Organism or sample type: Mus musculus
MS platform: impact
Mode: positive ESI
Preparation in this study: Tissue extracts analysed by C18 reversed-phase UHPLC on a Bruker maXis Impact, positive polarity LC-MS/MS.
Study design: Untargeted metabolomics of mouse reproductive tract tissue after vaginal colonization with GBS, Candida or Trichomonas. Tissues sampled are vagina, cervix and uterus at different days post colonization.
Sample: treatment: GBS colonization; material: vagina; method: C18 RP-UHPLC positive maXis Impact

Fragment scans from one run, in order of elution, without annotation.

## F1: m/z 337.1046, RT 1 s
strong (>30%): 294.917 312.928
medium (5-30%): 258.898 272.892 276.909 290.898 295.917 296.916 299.901 308.909 313.930 314.924 317.935 337.104

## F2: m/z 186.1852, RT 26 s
strong (>30%): 133.980 142.985 156.974 174.984
medium (5-30%): 84.962 86.098 106.968 115.970 122.967 124.975 138.961 158.988 170.963 172.970

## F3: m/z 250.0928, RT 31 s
strong (>30%): 136.062 234.951
medium (5-30%): 137.065 174.986 198.927 200.948 216.939
weak (<5%): 235.952 236.954

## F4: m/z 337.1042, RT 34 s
strong (>30%): 294.918 308.907 312.928 337.105
medium (5-30%): 258.902 260.910 269.922 276.909 290.902 295.918 296.914 297.904 313.922 314.917

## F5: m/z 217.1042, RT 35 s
strong (>30%): 142.124 158.930 194.946 198.932 200.946 201.944 215.024 217.105
medium (5-30%): 84.961 105.039 174.984 182.934 197.013 209.954

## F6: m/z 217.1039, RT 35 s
strong (>30%): 142.121 158.927 198.931 200.947 217.105
medium (5-30%): 84.960 105.035 174.983 176.936 182.933 191.941 194.947 197.011 215.023

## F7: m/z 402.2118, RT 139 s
strong (>30%): 145.050 202.107
medium (5-30%): 123.118 228.121 402.212
weak (<5%): 124.122 162.077 203.109 348.864

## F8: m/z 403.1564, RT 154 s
strong (>30%): 403.156
medium (5-30%): 110.072 120.082 129.101 195.088 250.937 380.852
weak (<5%): 199.056 213.073 232.931 337.888 348.871 354.895 357.863

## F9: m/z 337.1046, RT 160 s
strong (>30%): 276.908 294.917 312.929
medium (5-30%): 110.072 272.890 290.894 295.915 296.919 299.903 308.906 313.928 314.924 331.217 337.105

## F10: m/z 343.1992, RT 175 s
strong (>30%): 145.049 202.107
medium (5-30%): 81.071 84.083 102.093 123.116 146.053 203.112
weak (<5%): 95.085 99.044 101.024 162.075 228.123

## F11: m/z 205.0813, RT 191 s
strong (>30%): 164.042
medium (5-30%): 131.062 156.978 163.035 165.045 166.039 174.987
weak (<5%): 184.970

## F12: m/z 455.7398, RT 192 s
strong (>30%): 110.075 120.085 136.079 237.130
medium (5-30%): 84.048 84.085 129.106 130.090 137.083 162.108 166.066 192.109 235.125 257.147

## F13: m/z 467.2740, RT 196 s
strong (>30%): 382.220 467.275
medium (5-30%): 86.099 110.074 120.083 129.105 383.224
weak (<5%): 84.083 136.080 297.166 368.891 428.862 446.871 465.255

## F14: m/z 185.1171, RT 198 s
strong (>30%): 133.982 142.986 174.987
medium (5-30%): 97.971 113.968 115.970 116.971 124.977 134.945 138.965 140.982 156.977 163.965 172.969

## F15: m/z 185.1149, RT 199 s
strong (>30%): 133.980 142.985 174.985
medium (5-30%): 84.960 113.962 124.978 134.979 138.963 143.985 156.974 158.990 163.963 172.967 177.988

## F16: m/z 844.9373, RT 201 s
strong (>30%): 226.119 427.229 844.939
medium (5-30%): 84.083 129.101 228.095 233.151 243.145 339.166 356.195 399.234 409.218 410.216 428.231

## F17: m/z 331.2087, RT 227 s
strong (>30%): 331.209
medium (5-30%): 329.191
weak (<5%): 149.060 232.933 269.911

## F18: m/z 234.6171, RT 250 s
strong (>30%): 168.974 174.987 176.938 194.955 198.929 201.044 202.956 216.941 217.940 232.936

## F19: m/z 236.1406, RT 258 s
strong (>30%): 136.051 142.123
medium (5-30%): 124.112 142.092 156.976 193.942 194.946 198.932 216.941 233.939
weak (<5%): 96.021 143.120 168.971 184.975

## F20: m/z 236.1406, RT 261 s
strong (>30%): 136.052 142.122
medium (5-30%): 138.049 174.985 180.918 191.942 193.945 198.927 200.947 202.957 216.938

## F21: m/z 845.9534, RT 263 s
strong (>30%): 591.823 592.325 705.879 706.382 706.881 755.407 845.953
medium (5-30%): 86.097 187.108 215.102 281.149 535.281 577.826 755.916

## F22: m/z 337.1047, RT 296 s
strong (>30%): 226.154 294.919 312.929
medium (5-30%): 91.055 166.135 227.157 276.906 290.897 296.912 308.909 314.928 317.935 326.916 337.106

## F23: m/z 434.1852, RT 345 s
strong (>30%): 119.085 133.065 135.080
medium (5-30%): 107.085 120.089 144.026 153.032 166.039 175.044 178.057 203.022 233.076 236.087 303.120

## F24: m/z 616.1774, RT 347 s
strong (>30%): 616.177
medium (5-30%): 557.164 558.167 614.181
weak (<5%): 498.151 540.006 555.163 559.164

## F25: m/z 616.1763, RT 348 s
strong (>30%): 557.164 616.177
medium (5-30%): 558.167 614.182
weak (<5%): 498.148 540.004 555.169 556.167 559.169

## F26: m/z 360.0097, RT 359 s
strong (>30%): 262.918 301.149 319.156 321.381 329.886 337.171
medium (5-30%): 300.897 327.884 336.885 338.909

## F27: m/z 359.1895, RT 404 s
strong (>30%): 341.179 359.189
medium (5-30%): 110.975 146.999 165.009 202.050 203.056 236.074 247.061 254.081 265.074 266.082 342.181
weak (<5%): 183.028

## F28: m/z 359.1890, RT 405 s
strong (>30%): 341.179 359.190
medium (5-30%): 110.978 128.987 146.996 183.032 201.043 247.065 254.081 265.074 342.182
weak (<5%): 133.988 165.011 228.067

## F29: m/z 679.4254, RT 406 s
strong (>30%): 341.178 359.189 377.200
medium (5-30%): 342.183 360.192 378.203
weak (<5%): 361.195

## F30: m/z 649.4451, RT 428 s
strong (>30%): 649.451
weak (<5%): 184.073 398.861 426.837
